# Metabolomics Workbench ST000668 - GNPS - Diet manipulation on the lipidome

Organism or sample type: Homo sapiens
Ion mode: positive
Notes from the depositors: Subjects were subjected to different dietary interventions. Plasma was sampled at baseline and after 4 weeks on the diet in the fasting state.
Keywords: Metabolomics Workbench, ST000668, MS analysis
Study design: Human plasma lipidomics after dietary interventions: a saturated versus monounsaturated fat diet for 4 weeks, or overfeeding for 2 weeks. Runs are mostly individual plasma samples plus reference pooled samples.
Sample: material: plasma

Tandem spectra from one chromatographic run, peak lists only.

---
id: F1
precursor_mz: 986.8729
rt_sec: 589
MZ: [986.8709, 899.7687, 916.7963, 931.8042, 617.5128, 615.4990, 605.5495, 603.5330, 88.1130, 277.2146, 881.7613]
I: [100, 78, 57, 43, 40, 37, 24, 12, 10, 5, 5]

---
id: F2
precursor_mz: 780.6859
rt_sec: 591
MZ: [780.6862, 369.3504, 579.5322, 647.5736, 763.6550, 745.6418, 367.3358, 694.5386, 694.6103, 161.1328, 377.3050, 147.1152, 279.2309, 88.1122]
I: [100, 69, 69, 57, 43, 28, 15, 13, 7, 4, 4, 3, 3, 3]

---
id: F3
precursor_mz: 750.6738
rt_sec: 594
MZ: [687.5659, 721.6215, 750.6737, 88.1131, 708.6251, 685.5516, 369.3511]
I: [100, 87, 85, 32, 20, 11, 9]

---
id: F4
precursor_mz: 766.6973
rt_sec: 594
MZ: [766.6951, 750.6713, 687.5668, 721.6201, 764.6880, 102.1279, 467.4058, 493.4247, 708.6251, 764.5776, 577.5169, 549.4857, 521.4524, 369.3512]
I: [100, 56, 42, 36, 25, 17, 16, 11, 9, 8, 7, 7, 6, 6]

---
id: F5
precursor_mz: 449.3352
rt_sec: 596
MZ: [413.2653, 59.0622, 59.0733, 297.2263, 189.0184, 301.1401, 413.3057]
I: [100, 77, 11, 10, 7, 7, 5]

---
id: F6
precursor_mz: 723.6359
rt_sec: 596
MZ: [723.6382, 710.6421, 369.3505, 59.0628, 682.6110, 367.3351]
I: [100, 55, 27, 23, 13, 5]

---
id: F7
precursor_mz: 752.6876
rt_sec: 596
MZ: [723.6386, 752.6899, 710.6432, 88.1131, 369.3497, 682.6091]
I: [100, 93, 44, 37, 16, 11]

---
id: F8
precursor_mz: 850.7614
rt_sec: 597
MZ: [818.7239, 521.4565, 601.5195, 519.4408, 545.4567, 575.5038, 573.4878, 547.4700, 801.6940, 523.4697]
I: [100, 75, 55, 54, 17, 15, 14, 11, 7, 4]

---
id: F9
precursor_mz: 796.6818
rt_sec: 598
MZ: [758.5672, 369.3510, 796.6811, 184.0726, 779.6528]
I: [100, 73, 58, 37, 13]

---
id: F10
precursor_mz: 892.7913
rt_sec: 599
MZ: [892.7903, 862.7429, 859.7428, 844.7363, 577.5178, 619.5275, 547.4690, 601.5159, 599.5015, 575.4991, 603.5336, 857.7378, 593.5137, 875.7568]
I: [100, 58, 43, 26, 24, 18, 16, 12, 11, 9, 8, 8, 8, 8]

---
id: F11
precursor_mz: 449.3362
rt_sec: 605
MZ: [59.0617, 429.3743, 165.0908, 163.1116, 275.1950, 177.0903, 137.0939, 449.3330, 191.1027, 149.0973, 131.0988, 205.1272]
I: [100, 94, 49, 14, 12, 11, 9, 9, 8, 7, 5, 4]

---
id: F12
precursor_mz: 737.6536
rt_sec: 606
MZ: [369.3508, 725.6531, 684.6270, 737.6476, 367.3333, 714.5963, 385.3458, 59.0623, 667.5903, 370.3497, 649.5970, 667.6103, 368.3330]
I: [100, 50, 29, 26, 25, 10, 9, 9, 9, 6, 5, 5, 5]

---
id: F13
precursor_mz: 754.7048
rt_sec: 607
MZ: [369.3497, 725.6512, 754.7045, 684.6260, 737.6566, 367.3357, 88.1126, 714.6023, 385.3506, 667.5946, 370.3572, 737.5840]
I: [100, 44, 38, 32, 25, 20, 17, 12, 9, 9, 6, 6]

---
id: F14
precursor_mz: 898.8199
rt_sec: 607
MZ: [601.5097, 881.7480, 600.5058, 599.4972, 832.7343, 603.5239, 602.5209, 598.4900, 575.5010, 863.7328, 597.4858, 754.7025, 535.4695, 369.3502]
I: [100, 81, 80, 49, 33, 29, 26, 23, 9, 6, 6, 5, 5, 4]

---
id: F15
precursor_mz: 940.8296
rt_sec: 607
MZ: [898.7733, 601.5085, 600.5053, 940.8250, 881.7443, 599.4973, 603.5234, 602.5201, 598.4896, 88.1129, 597.4882]
I: [100, 56, 43, 32, 27, 27, 17, 15, 13, 6, 4]

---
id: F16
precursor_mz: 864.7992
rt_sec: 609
MZ: [858.7521, 561.4864, 601.5157, 599.5020, 841.7252, 559.4697, 369.3502, 563.5004, 577.5175, 88.1127, 585.4858]
I: [100, 31, 17, 16, 9, 9, 7, 6, 5, 5, 4]

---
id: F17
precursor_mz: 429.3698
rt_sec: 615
MZ: [429.3716, 165.0893, 137.1007, 205.1235, 191.1061, 219.1363, 163.1059, 121.0995, 57.0754, 177.0918]
I: [100, 75, 15, 12, 12, 9, 8, 7, 6, 4]

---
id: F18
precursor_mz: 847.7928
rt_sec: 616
MZ: [550.4905, 574.4902, 548.4749, 602.5211, 576.5056, 786.5994, 549.4867, 758.5676, 573.4868, 547.4718, 830.7308, 575.5008, 601.5167, 552.5059]
I: [100, 97, 78, 65, 59, 55, 53, 45, 43, 41, 34, 26, 24, 24]

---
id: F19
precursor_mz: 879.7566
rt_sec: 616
MZ: [851.7092, 847.7550, 574.4882, 550.4912, 548.4745, 602.5215, 576.5045, 549.4839, 547.4678, 573.4865]
I: [100, 50, 11, 10, 7, 7, 7, 5, 5, 5]

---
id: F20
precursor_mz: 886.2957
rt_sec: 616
MZ: [879.7311, 851.7081, 847.7562, 886.2949]
I: [100, 29, 12, 10]

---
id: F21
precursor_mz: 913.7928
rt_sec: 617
MZ: [913.7941, 601.5159, 599.5010, 881.7540, 59.0627, 603.5305]
I: [100, 100, 65, 12, 10, 9]

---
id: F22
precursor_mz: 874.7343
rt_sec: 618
MZ: [577.5112, 601.5129, 576.5068, 860.7685, 575.5012, 857.7504, 600.5071, 563.5026, 574.4907, 561.4875, 603.5261, 579.5244, 578.5217, 602.5230]
I: [100, 99, 80, 77, 74, 63, 50, 26, 23, 21, 19, 15, 13, 12]

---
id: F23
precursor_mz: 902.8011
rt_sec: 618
MZ: [874.7758, 902.7983, 577.5098, 601.5109, 576.5050, 575.4981, 600.5052, 857.7479, 603.5217, 602.5174, 574.4911, 604.5277, 578.5192, 579.5236]
I: [100, 98, 43, 36, 35, 27, 24, 19, 17, 10, 9, 7, 6, 6]

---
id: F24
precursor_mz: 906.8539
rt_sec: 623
MZ: [877.7233]
I: [100]

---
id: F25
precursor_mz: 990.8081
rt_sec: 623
MZ: [906.7540, 877.7211, 990.8142, 906.8418, 369.3502, 907.2753, 877.7926]
I: [100, 26, 22, 16, 14, 7, 7]

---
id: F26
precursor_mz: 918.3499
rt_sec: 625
MZ: [918.3479, 613.8893, 614.8987, 612.8849, 872.7686]
I: [100, 87, 16, 14, 8]

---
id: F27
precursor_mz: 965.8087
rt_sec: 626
MZ: [924.7975, 927.8109, 603.5310, 965.8208, 625.5156, 907.7709, 627.5285, 925.3091, 605.5353, 601.5165, 606.5398, 604.5308]
I: [100, 93, 26, 15, 15, 7, 7, 6, 5, 5, 5, 4]

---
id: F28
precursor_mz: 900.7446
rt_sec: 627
MZ: [601.5144, 603.5292, 883.7706, 599.5011, 603.1178, 897.9105, 865.7599, 339.2886, 263.2363, 265.2519]
I: [100, 83, 43, 8, 6, 5, 5, 5, 4, 4]

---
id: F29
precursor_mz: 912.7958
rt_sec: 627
MZ: [601.5164, 609.8654, 603.5320, 608.8591, 610.8718, 611.8774, 912.7996, 612.8834, 894.8605, 607.8514, 900.7971, 613.8892, 883.7712, 599.5010]
I: [100, 64, 62, 59, 53, 35, 33, 22, 15, 11, 11, 10, 8, 6]

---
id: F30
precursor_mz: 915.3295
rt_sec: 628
MZ: [915.3292, 611.8774, 610.8708, 612.8835, 613.8905, 609.8660, 913.3195]
I: [100, 64, 62, 42, 16, 7, 3]

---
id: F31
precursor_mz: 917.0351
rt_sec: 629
MZ: [612.8819, 613.8885, 879.7360, 611.8776, 614.8943]
I: [100, 74, 32, 19, 10]

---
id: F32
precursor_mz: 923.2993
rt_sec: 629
MZ: [612.8831, 923.3054, 613.8903, 917.3435, 611.8764, 614.8917]
I: [100, 78, 57, 24, 8, 5]

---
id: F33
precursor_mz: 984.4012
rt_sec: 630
MZ: [970.8759, 944.8535, 923.3046, 984.3980, 102.1282, 88.1124, 945.3754]
I: [100, 37, 25, 20, 12, 5, 5]

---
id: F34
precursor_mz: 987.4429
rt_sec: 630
MZ: [970.8762, 984.8932, 944.8569, 88.1132, 984.4019, 923.3051, 905.7535, 945.3735]
I: [100, 36, 32, 30, 27, 25, 5, 4]

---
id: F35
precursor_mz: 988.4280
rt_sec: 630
MZ: [988.4292, 970.8752, 88.1133, 944.8561, 984.8932, 984.4053, 923.3059, 905.7574, 906.7595, 945.3765, 369.3489]
I: [100, 17, 14, 6, 5, 4, 4, 2, 2, 1, 1]

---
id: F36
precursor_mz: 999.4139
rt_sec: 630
MZ: [988.4275, 987.4189, 999.4224, 970.8732]
I: [100, 13, 10, 6]

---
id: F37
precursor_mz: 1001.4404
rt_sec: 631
MZ: [988.4244, 1001.4372, 999.4210, 987.4227, 102.1282, 970.8767, 984.8740]
I: [100, 54, 22, 14, 12, 5, 5]

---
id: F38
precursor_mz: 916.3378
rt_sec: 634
MZ: [916.3340, 611.8764, 612.8834, 613.8895, 610.8706]
I: [100, 60, 54, 20, 5]

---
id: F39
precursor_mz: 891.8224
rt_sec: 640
MZ: [881.7549, 891.8151, 592.5355, 604.5364, 591.5302]
I: [100, 45, 10, 6, 6]

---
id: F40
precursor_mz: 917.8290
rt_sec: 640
MZ: [917.8262, 891.8133, 881.7543, 592.5354, 604.5351, 591.5314, 59.0624, 603.5308, 613.8887]
I: [100, 79, 59, 24, 13, 13, 11, 8, 7]

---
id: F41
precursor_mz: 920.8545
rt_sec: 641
MZ: [917.8253, 920.8605, 891.8146, 881.7550, 88.1128, 613.8893, 918.3501, 592.5359, 604.5344]
I: [100, 83, 36, 26, 18, 11, 9, 8, 7]

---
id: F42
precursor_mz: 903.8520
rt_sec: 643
MZ: [604.5338, 603.5309, 602.5203, 606.5504, 601.5168, 605.5491, 886.7911]
I: [100, 90, 41, 38, 24, 23, 14]

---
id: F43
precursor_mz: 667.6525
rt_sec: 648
MZ: [370.3547, 369.3510]
I: [100, 83]

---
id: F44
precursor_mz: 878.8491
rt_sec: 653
MZ: [579.5320, 605.5479, 577.5168, 852.7982, 551.5009]
I: [100, 96, 93, 10, 5]

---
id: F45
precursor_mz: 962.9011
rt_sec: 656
MZ: [956.8601, 659.5956, 930.8475, 962.9034, 657.5820, 599.5004, 601.5164, 939.8324, 631.5627]
I: [100, 28, 22, 20, 13, 12, 12, 8, 6]

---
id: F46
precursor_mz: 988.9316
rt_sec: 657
MZ: [956.8582, 988.9238, 962.8292, 962.9019, 659.5945, 930.8414, 102.1281, 962.7341, 657.5799, 601.5166, 939.8341, 599.5055, 369.3504, 370.3540]
I: [100, 76, 70, 44, 28, 25, 13, 12, 12, 11, 9, 9, 8, 6]

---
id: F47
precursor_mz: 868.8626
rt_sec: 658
MZ: [581.5383, 580.5358, 579.5334]
I: [100, 97, 31]

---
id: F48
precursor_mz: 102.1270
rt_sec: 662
MZ: [102.1291, 60.0834, 60.0467, 58.0680, 74.0990]
I: [100, 38, 35, 2, 2]

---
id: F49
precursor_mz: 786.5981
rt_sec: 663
MZ: [369.3512, 786.5970, 184.0726, 642.6176]
I: [100, 63, 20, 6]

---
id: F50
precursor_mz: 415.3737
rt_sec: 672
MZ: [151.0750, 177.0905, 191.1062, 383.3299, 205.1219, 383.3641, 165.0903, 219.1372]
I: [100, 33, 29, 23, 21, 8, 5, 5]

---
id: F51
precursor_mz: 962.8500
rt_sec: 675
MZ: [958.8782, 962.8551, 659.5965, 661.6108, 601.5170, 369.3512, 899.8027, 920.8624, 945.8248, 786.5977]
I: [100, 34, 26, 25, 24, 20, 9, 7, 4, 4]

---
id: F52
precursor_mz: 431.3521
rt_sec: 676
MZ: [413.2649, 431.3490, 167.0680, 384.3311, 367.3344, 301.1410, 413.3369, 207.1011, 151.0740]
I: [100, 80, 19, 11, 7, 6, 5, 5, 5]

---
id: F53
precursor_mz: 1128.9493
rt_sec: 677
MZ: [415.3551, 1128.9468, 431.3500, 1111.9197, 445.3639, 369.3491, 432.3574, 413.2641, 416.3607]
I: [100, 59, 58, 12, 11, 9, 9, 5, 5]

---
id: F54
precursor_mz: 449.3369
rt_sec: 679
MZ: [149.0223, 391.2842, 59.0624, 397.3792, 191.0706, 209.0810, 279.1603, 167.0326, 449.3313, 397.2321, 397.3007, 203.1789, 147.1166]
I: [100, 80, 77, 45, 22, 22, 21, 20, 10, 7, 6, 5, 4]

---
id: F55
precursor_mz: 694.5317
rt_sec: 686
MZ: [429.3711, 579.5333, 445.3657, 694.5369, 427.3512, 464.3628, 165.0898, 411.3667]
I: [100, 57, 37, 11, 7, 5, 5, 4]

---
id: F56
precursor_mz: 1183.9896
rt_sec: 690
MZ: [1183.9941, 429.3721, 445.3667, 413.2657, 503.4184]
I: [100, 54, 26, 13, 3]

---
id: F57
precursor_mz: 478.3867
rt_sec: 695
MZ: [88.1134, 478.3877, 149.0234, 391.2832]
I: [100, 33, 13, 6]

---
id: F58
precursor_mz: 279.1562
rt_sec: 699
MZ: [149.0227, 195.0165, 177.0426, 195.0522, 219.0559, 237.0629, 98.9758, 177.0060, 209.0796, 219.0890, 191.0670, 88.1129, 116.9882, 279.1578]
I: [100, 36, 34, 25, 18, 18, 17, 15, 10, 10, 8, 7, 7, 5]

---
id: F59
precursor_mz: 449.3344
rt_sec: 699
MZ: [59.0622, 279.0933, 149.0232, 219.0551, 195.0181, 449.3407, 237.0643, 177.0422, 195.0529, 219.0886, 237.0984, 191.0686, 209.0797, 279.1537]
I: [100, 55, 37, 32, 26, 24, 23, 22, 19, 19, 9, 7, 6, 6]

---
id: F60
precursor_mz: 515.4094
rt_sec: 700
MZ: [449.3387, 279.0900, 219.0562, 237.0648, 237.0993, 149.0225, 195.0499, 279.1093, 219.0889, 209.0773, 195.0168, 143.0144, 177.0448, 515.4090]
I: [100, 65, 41, 35, 31, 31, 22, 22, 22, 16, 15, 15, 14, 12]

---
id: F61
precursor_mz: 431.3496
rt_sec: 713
MZ: [431.3508, 415.3566, 415.2718, 151.0745, 167.0690, 177.0898, 191.1051, 205.1210, 165.0895, 207.1017, 403.3535]
I: [100, 87, 30, 26, 23, 12, 11, 9, 5, 4, 4]

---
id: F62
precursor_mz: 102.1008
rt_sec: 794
MZ: [60.0467, 60.0831, 58.0672]
I: [100, 80, 8]

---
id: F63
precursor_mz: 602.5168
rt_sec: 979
MZ: [602.5147, 88.1125, 212.1174, 483.3682, 441.3167, 133.0851, 59.0623]
I: [100, 25, 24, 6, 3, 1, 1]

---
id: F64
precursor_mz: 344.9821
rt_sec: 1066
MZ: [262.9802, 199.0244, 344.9834, 328.0800, 220.9693, 217.0350, 138.9664, 259.0841, 198.9890, 156.9768, 241.0348, 302.9733]
I: [100, 76, 67, 32, 10, 10, 8, 8, 7, 7, 5, 5]

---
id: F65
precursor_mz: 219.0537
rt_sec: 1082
MZ: [177.0425, 195.0526, 195.0159, 98.9765, 116.9859, 134.9966, 200.0591, 176.0231, 177.0043, 56.9671, 158.0111, 159.0294, 118.0894, 219.0520]
I: [100, 72, 67, 66, 43, 27, 26, 23, 21, 17, 17, 12, 8, 7]
